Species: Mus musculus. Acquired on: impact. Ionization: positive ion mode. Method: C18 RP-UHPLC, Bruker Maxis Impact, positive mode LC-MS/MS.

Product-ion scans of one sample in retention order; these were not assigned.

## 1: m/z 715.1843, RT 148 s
715.1809 Th / 0.05
619.2114 Th / 0.09
618.2131 Th / 0.16
617.2078 Th / 0.89
522.2389 Th / 0.04
521.2311 Th / 0.11
520.2343 Th / 0.34
519.2309 Th / 1.00
463.1713 Th / 0.06
417.1572 Th / 0.12
407.1807 Th / 0.06
390.1551 Th / 0.05
390.1296 Th / 0.04
357.0807 Th / 0.06
259.1111 Th / 0.10
136.0646 Th / 0.07

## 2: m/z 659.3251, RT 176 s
630.3577 Th / 0.04
459.1817 Th / 0.16
398.2041 Th / 0.07
388.1482 Th / 0.11
301.1473 Th / 0.05
259.1038 Th / 0.10
256.0904 Th / 0.04
231.1149 Th / 0.13
230.1129 Th / 1.00
213.0886 Th / 0.08
199.0706 Th / 0.06
136.0758 Th / 0.10
133.0611 Th / 0.05
129.1027 Th / 0.05
70.0660 Th / 0.05

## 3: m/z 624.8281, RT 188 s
623.0320 Th / 0.18
622.0286 Th / 1.00
558.0164 Th / 0.04
540.0042 Th / 0.11
477.9889 Th / 0.04

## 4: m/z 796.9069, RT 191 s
796.9065 Th / 1.00
732.3851 Th / 0.05
700.3619 Th / 0.14
674.3679 Th / 0.09
673.3640 Th / 0.23
570.2565 Th / 0.05
506.2820 Th / 0.11
505.2763 Th / 0.32
488.2534 Th / 0.06
459.1849 Th / 0.19
408.2316 Th / 0.05
388.1456 Th / 0.17
294.1830 Th / 0.12
274.1075 Th / 0.07
259.1034 Th / 0.13
256.0922 Th / 0.06
212.1031 Th / 0.13
199.0721 Th / 0.06
184.1070 Th / 0.05
147.1111 Th / 0.07
129.0985 Th / 0.10
120.0805 Th / 0.06

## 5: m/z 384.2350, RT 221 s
205.1308 Th / 1.00
203.1171 Th / 0.05
184.1522 Th / 0.13
183.1474 Th / 0.43
178.1208 Th / 0.20
156.1371 Th / 0.44
72.0830 Th / 0.06

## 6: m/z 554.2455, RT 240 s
554.2458 Th / 1.00
552.2360 Th / 0.02
545.2413 Th / 0.01
538.2376 Th / 0.02
537.2399 Th / 0.05
536.2354 Th / 0.17
520.2365 Th / 0.01
519.2244 Th / 0.04
518.2208 Th / 0.08
501.2183 Th / 0.01
500.2067 Th / 0.01

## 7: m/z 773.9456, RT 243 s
498.2868 Th / 0.11
482.2767 Th / 0.09
481.2816 Th / 0.31
480.2780 Th / 1.00
464.2694 Th / 0.05
463.2693 Th / 0.15
462.2671 Th / 0.55
355.2638 Th / 0.15
338.2550 Th / 0.05
337.2528 Th / 0.19
319.2421 Th / 0.06
126.0211 Th / 0.34

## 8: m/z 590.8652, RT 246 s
571.2453 Th / 0.09
570.2424 Th / 0.33
554.2366 Th / 0.07
553.2347 Th / 0.25
552.2299 Th / 0.98
468.2412 Th / 0.05
467.2410 Th / 0.04
466.2293 Th / 0.07
345.1746 Th / 0.12
344.1702 Th / 0.32
343.1646 Th / 1.00

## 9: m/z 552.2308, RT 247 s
552.2307 Th / 1.00
537.2647 Th / 0.02
536.2632 Th / 0.07
535.2291 Th / 0.03
534.2197 Th / 0.08
519.2635 Th / 0.03
518.2566 Th / 0.06
500.2474 Th / 0.05
479.2641 Th / 0.04
478.2660 Th / 0.06
411.2462 Th / 0.04
148.0038 Th / 0.06

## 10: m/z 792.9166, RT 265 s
561.2644 Th / 0.05
560.2618 Th / 0.07
555.2431 Th / 0.05
554.2454 Th / 0.19
539.2820 Th / 0.07
538.2817 Th / 0.24
536.2296 Th / 0.06
520.2702 Th / 0.12
518.2309 Th / 0.09
502.2553 Th / 0.06
501.2240 Th / 0.04
500.2122 Th / 0.29
498.2864 Th / 0.07
481.2794 Th / 0.10
480.2770 Th / 0.22
464.2689 Th / 0.07
463.2705 Th / 0.26
462.2677 Th / 1.00
413.2666 Th / 0.06
338.2554 Th / 0.06
337.2504 Th / 0.19
319.2465 Th / 0.04

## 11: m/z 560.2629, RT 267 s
560.2617 Th / 1.00
558.2477 Th / 0.10
557.2454 Th / 0.07
554.2505 Th / 0.04
525.2498 Th / 0.04
524.2389 Th / 0.10
507.2359 Th / 0.04
506.2303 Th / 0.11
338.2572 Th / 0.05
337.2505 Th / 0.09

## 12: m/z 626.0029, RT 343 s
624.0333 Th / 0.20
623.0318 Th / 1.00
622.0286 Th / 0.17
541.0081 Th / 0.10
540.0037 Th / 0.04
99.9878 Th / 0.09

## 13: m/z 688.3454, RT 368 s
652.3428 Th / 0.08
635.3084 Th / 0.07
634.3174 Th / 0.10
605.3094 Th / 0.24
604.3055 Th / 0.70
587.2978 Th / 0.09
586.2920 Th / 0.20
481.2329 Th / 0.30
386.2786 Th / 0.31
385.2753 Th / 1.00
294.0730 Th / 0.14
220.0361 Th / 0.10
206.1031 Th / 0.10
189.0961 Th / 0.12
188.0920 Th / 0.52
170.0790 Th / 0.07
152.0712 Th / 0.16
151.0076 Th / 0.11
149.0116 Th / 0.08
140.0708 Th / 0.19
131.0008 Th / 0.11
122.0589 Th / 0.13

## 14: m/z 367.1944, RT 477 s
367.1947 Th / 1.00
331.2157 Th / 0.05
313.2034 Th / 0.05

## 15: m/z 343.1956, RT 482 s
343.1940 Th / 1.00
263.0901 Th / 0.04
211.0635 Th / 0.04
189.0457 Th / 0.03
183.0323 Th / 0.04
123.0135 Th / 0.05
110.9754 Th / 0.03
105.0048 Th / 0.04

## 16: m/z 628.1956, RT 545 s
429.0876 Th / 0.13
372.1007 Th / 0.11
371.1025 Th / 0.21
360.0262 Th / 0.09
359.0296 Th / 0.27
357.0700 Th / 0.27
356.0722 Th / 0.42
355.0696 Th / 1.00
341.0183 Th / 0.14
301.0567 Th / 0.07
300.0643 Th / 0.12
299.0612 Th / 0.41
297.0799 Th / 0.10
287.0041 Th / 0.07
286.0074 Th / 0.10
285.0099 Th / 0.34
281.0493 Th / 0.24
266.9999 Th / 0.21
225.0443 Th / 0.30
224.0636 Th / 0.12
223.0628 Th / 0.57
73.0479 Th / 0.08

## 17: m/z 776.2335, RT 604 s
445.1185 Th / 0.09
430.0883 Th / 0.12
429.0921 Th / 0.23
371.0995 Th / 0.33
361.0274 Th / 0.10
360.0281 Th / 0.13
359.0265 Th / 0.17
357.0678 Th / 0.21
356.0702 Th / 0.38
355.0693 Th / 1.00
341.0182 Th / 0.15
300.0626 Th / 0.10
299.0612 Th / 0.37
297.0849 Th / 0.12
285.0090 Th / 0.29
281.0523 Th / 0.22
267.0012 Th / 0.08
225.0411 Th / 0.11
224.0674 Th / 0.07
223.0638 Th / 0.25
167.0554 Th / 0.08
149.0467 Th / 0.08

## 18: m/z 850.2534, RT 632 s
445.1226 Th / 0.14
430.0933 Th / 0.13
429.0903 Th / 0.29
415.0383 Th / 0.06
373.0826 Th / 0.06
372.1043 Th / 0.12
371.1003 Th / 0.41
360.0350 Th / 0.13
359.0274 Th / 0.20
357.0634 Th / 0.20
356.0678 Th / 0.31
355.0701 Th / 1.00
342.0161 Th / 0.06
341.0150 Th / 0.15
301.0586 Th / 0.05
300.0557 Th / 0.06
299.0634 Th / 0.19
297.0831 Th / 0.09
285.0100 Th / 0.09
281.0506 Th / 0.16
223.0626 Th / 0.23
149.0435 Th / 0.06

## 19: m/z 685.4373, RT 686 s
685.4371 Th / 1.00
